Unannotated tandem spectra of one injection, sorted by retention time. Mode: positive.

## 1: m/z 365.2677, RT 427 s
strong (>30%): 365.2684
medium (5-30%): 86.0972 87.0479 101.0761 125.9222 133.0880 151.0944 167.1125 181.0744 258.0112

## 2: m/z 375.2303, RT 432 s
strong (>30%): 375.2309
medium (5-30%): 86.1050 97.1019 128.0724 148.1284 159.0646 283.2673 317.2161 359.2318 373.2763

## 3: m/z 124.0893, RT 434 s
strong (>30%): 124.0893
medium (5-30%): 123.0924 124.0378

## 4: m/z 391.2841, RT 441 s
strong (>30%): 391.2804
medium (5-30%): 179.0310 213.0313 223.0419 233.1443 303.2349 305.0905 363.2205 373.2920 389.2507

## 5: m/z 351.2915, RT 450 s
strong (>30%): 351.2893
medium (5-30%): 82.0769 145.1096 184.0704 230.1444
weak (<5%): 125.1330 129.0872 131.0867 207.1140 345.2098

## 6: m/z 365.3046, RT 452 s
strong (>30%): 365.3009
medium (5-30%): 189.0097 363.2873
weak (<5%): 180.9752 191.0094 191.1453 199.0306 213.0413 249.1568 307.1534

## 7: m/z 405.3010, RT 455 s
strong (>30%): 405.2991
medium (5-30%): 82.9463 140.0706 165.1197 313.1574 339.2223 357.2388 360.3273 361.3494 403.2578

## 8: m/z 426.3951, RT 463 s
strong (>30%): 184.1339 242.2876 408.3847 426.3907
medium (5-30%): 138.1271 166.1239 240.2693 381.3810 409.3902 424.3439

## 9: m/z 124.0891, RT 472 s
strong (>30%): 124.0878
weak (<5%): 82.0638 83.0601 107.0652 115.9650 116.9641 121.0383

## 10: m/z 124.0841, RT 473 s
strong (>30%): 124.0878
weak (<5%): 79.0536 83.0586 84.0467 96.0546 116.9725

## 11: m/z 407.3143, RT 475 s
strong (>30%): 407.3142
medium (5-30%): 357.2004
weak (<5%): 121.0487 126.0629 147.0531 184.0737 271.1348 273.1452 386.9091 405.2417

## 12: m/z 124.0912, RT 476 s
strong (>30%): 124.0885
weak (<5%): 83.0690 115.9657 116.9731

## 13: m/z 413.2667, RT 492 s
strong (>30%): 413.2681
medium (5-30%): 86.0960 97.0949 111.1140 166.0585 172.0061 233.8997 262.1692 393.3694 411.3460

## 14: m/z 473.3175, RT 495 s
strong (>30%): 249.0687 305.1363 361.1988 417.2665 471.3344 473.3120
medium (5-30%): 80.9484 419.2421 424.7242 458.4798

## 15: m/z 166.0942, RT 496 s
strong (>30%): 124.0879
medium (5-30%): 84.0446 123.0978 125.0816 125.0992 139.1234 149.0868

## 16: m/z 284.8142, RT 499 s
strong (>30%): 84.0817 97.0648 157.1585 216.9285 261.8938 265.2514 266.2618 279.9151 283.1889 283.2659

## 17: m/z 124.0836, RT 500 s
strong (>30%): 124.0875
weak (<5%): 83.0642 84.0625 115.9648 116.9709

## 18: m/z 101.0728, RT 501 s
strong (>30%): 101.0705
medium (5-30%): 98.0080

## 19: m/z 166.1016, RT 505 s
strong (>30%): 124.0866 166.0982
medium (5-30%): 125.0806 148.0871 151.0171
weak (<5%): 107.0557 126.0532 149.0823

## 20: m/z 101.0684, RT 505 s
strong (>30%): 101.0718
medium (5-30%): 83.0897 98.0129

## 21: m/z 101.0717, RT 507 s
strong (>30%): 101.0699
medium (5-30%): 83.0822

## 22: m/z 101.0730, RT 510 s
strong (>30%): 101.0714
medium (5-30%): 100.0768 100.1103

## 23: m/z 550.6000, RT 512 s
strong (>30%): 298.3479
medium (5-30%): 152.0726 155.0844 183.2221 321.2547 415.2489 451.1599 536.5004 540.8370 548.1012

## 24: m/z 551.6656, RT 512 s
strong (>30%): 90.9780 190.9018 216.9269 281.2485 298.3419 299.3456 343.3007 549.4289 549.4753 550.0820

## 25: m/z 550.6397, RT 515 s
strong (>30%): 550.6322
medium (5-30%): 298.3474
weak (<5%): 242.8381 299.3507 355.9810 385.2314 403.7560 470.6907 548.4828 548.5740

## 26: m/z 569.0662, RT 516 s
strong (>30%): 138.0533 167.0860 190.9040 244.1711 284.2986 302.2083 310.3101 407.2162 448.2739 565.5568

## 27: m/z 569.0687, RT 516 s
strong (>30%): 117.0931 175.1355 215.1414 244.1615 247.8301 267.1763 270.2767 310.3123 427.3325 552.5381

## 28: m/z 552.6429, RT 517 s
strong (>30%): 550.6276
medium (5-30%): 117.0877 283.2848 298.3506 384.7456 552.6429

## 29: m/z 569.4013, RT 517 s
strong (>30%): 81.0310 117.0880 155.0657 282.2802 284.8228 300.2925 528.7668 545.3618 552.5323 567.3584

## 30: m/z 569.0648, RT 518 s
strong (>30%): 81.0313 175.1328 226.9587 273.1860 284.2950 291.2207 342.7698 552.5312 553.5369 566.5565

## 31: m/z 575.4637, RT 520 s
strong (>30%): 575.4620
medium (5-30%): 184.8960 254.2525 504.4342 505.4494 544.5278 546.7919 572.0518 573.3435 573.4926

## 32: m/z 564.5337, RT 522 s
strong (>30%): 264.2701 265.2685 282.2797 310.3069 564.5294
medium (5-30%): 81.0326 157.1222 299.3036 311.3119 547.5356

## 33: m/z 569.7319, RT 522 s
strong (>30%): 117.0932 186.1215 187.1394 283.2801 311.3257 313.2081 552.5219 566.5775 567.3794 567.5658

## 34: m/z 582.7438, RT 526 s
strong (>30%): 117.0912 264.2716 265.2680 562.5197
medium (5-30%): 215.1460 244.1699 263.2372 302.2098 525.4671 563.5326

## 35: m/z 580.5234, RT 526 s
strong (>30%): 264.2692 562.5237
medium (5-30%): 82.9465 117.0882 175.1319 252.2696 273.1936 543.4763 563.5328 578.6660

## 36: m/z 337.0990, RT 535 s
strong (>30%): 337.1020
medium (5-30%): 152.0114 167.0690 167.9216 172.0947 240.9543 243.0321 251.9594 294.0868 321.2304

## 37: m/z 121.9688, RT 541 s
strong (>30%): 121.9657
medium (5-30%): 83.0619 93.0457 95.0607

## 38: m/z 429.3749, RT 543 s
strong (>30%): 90.9780 165.0930
medium (5-30%): 137.0625 163.1102 167.0695 177.0929 191.1092 226.9563 427.2719 427.3095

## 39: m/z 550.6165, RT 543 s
strong (>30%): 298.3464
medium (5-30%): 90.9816 107.9680 221.2376 267.2448 280.8687 283.8815 299.3564 548.6309 548.8195

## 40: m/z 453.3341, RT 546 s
strong (>30%): 187.0387 453.3326
medium (5-30%): 184.8915 270.3182 284.8177 436.4193
weak (<5%): 147.0174 205.0472 216.9255 283.1459

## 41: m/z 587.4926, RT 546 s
strong (>30%): 80.9486 82.9462 90.9770 123.0443 248.8514 264.2759 284.8154 352.8038 568.5126 585.4840

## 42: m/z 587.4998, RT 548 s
strong (>30%): 587.4957
medium (5-30%): 117.0882 190.9019 248.8606 284.8271 421.1938 567.4816 569.5121 585.3908 585.4499

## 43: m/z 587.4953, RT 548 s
strong (>30%): 82.9478 90.9761 190.9018 258.8909 333.2802 352.9033 385.1771 536.1552 585.4606 585.4992

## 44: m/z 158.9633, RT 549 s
strong (>30%): 90.9774
medium (5-30%): 94.9451 116.0475 117.9608

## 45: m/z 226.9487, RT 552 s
strong (>30%): 90.9767 158.9675
medium (5-30%): 80.9480 117.9817 118.9602 156.1340 161.9596 184.9870 186.9801
weak (<5%): 179.9831

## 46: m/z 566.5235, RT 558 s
strong (>30%): 283.2640 311.2968 563.4913 564.4938
medium (5-30%): 135.1196 237.2240 265.2562 282.2855 312.2989 564.7196

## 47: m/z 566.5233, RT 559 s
strong (>30%): 283.2639 311.2949 563.4899
medium (5-30%): 247.2417 265.2494 282.2834 310.3120 312.3029 564.4901 564.7205

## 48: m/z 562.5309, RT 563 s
strong (>30%): 264.2682 283.2643 544.5099
medium (5-30%): 265.2557 282.2787 311.2981 333.2781 545.5190 559.5231 560.5267

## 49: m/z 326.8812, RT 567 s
strong (>30%): 90.9767 158.9637
medium (5-30%): 137.0596 183.0782 190.9020 201.0147 251.1299 279.9069 307.1807 325.1995

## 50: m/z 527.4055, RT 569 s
strong (>30%): 245.1527 327.2319 527.4030
medium (5-30%): 190.9014 226.9536 232.1054 328.2332 491.8742 525.2160 525.3085

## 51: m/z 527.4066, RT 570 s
strong (>30%): 327.2296 527.4008
medium (5-30%): 87.0415 190.9053 226.9525 250.2529 328.2182 394.9982 525.2590 525.2965

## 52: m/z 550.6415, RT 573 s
strong (>30%): 298.3475
medium (5-30%): 181.2061 184.8905 243.9370 264.2764 282.2766 299.2089 300.3228 422.0808 547.3925

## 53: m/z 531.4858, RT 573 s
strong (>30%): 226.9533 531.4886
medium (5-30%): 90.9782 158.9664 184.8895 294.9362 352.8085 529.2773 529.4084
weak (<5%): 101.0777

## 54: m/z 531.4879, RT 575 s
strong (>30%): 531.4860
medium (5-30%): 226.9519
weak (<5%): 80.9480 90.9780 104.0088 158.9653 298.8577 326.9052 362.9294 529.4083

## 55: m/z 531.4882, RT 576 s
strong (>30%): 531.4873
medium (5-30%): 226.9512
weak (<5%): 80.9493 90.9769 158.9644 184.8919 362.9238 465.2303 513.4334 529.4162

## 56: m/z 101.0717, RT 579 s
strong (>30%): 101.0721
weak (<5%): 83.0859

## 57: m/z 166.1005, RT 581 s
strong (>30%): 124.0886 166.1010
medium (5-30%): 83.0625 107.0579 125.0835 149.0846
weak (<5%): 82.0316 126.0435

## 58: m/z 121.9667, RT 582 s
strong (>30%): 121.9664
medium (5-30%): 83.0575 105.0674

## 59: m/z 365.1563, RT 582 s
strong (>30%): 90.9775 158.9656 220.0274 226.9518 245.1332 276.1983 307.1432 319.0701 362.2751 363.2020

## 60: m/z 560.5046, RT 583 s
strong (>30%): 560.4993
medium (5-30%): 97.1045 137.1344 223.9704 263.2485 266.2830 295.0669 333.3388 337.2295 502.3087

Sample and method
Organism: Homo sapiens
Instrument: impact
Preparation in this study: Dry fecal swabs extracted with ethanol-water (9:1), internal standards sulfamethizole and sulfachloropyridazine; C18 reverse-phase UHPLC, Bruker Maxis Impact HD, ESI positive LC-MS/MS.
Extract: ethanol-water (9:1)
Time: day 12
Method: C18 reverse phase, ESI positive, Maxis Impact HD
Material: feces
Clinical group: healthy
Data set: Malawi Legume Study
Accession: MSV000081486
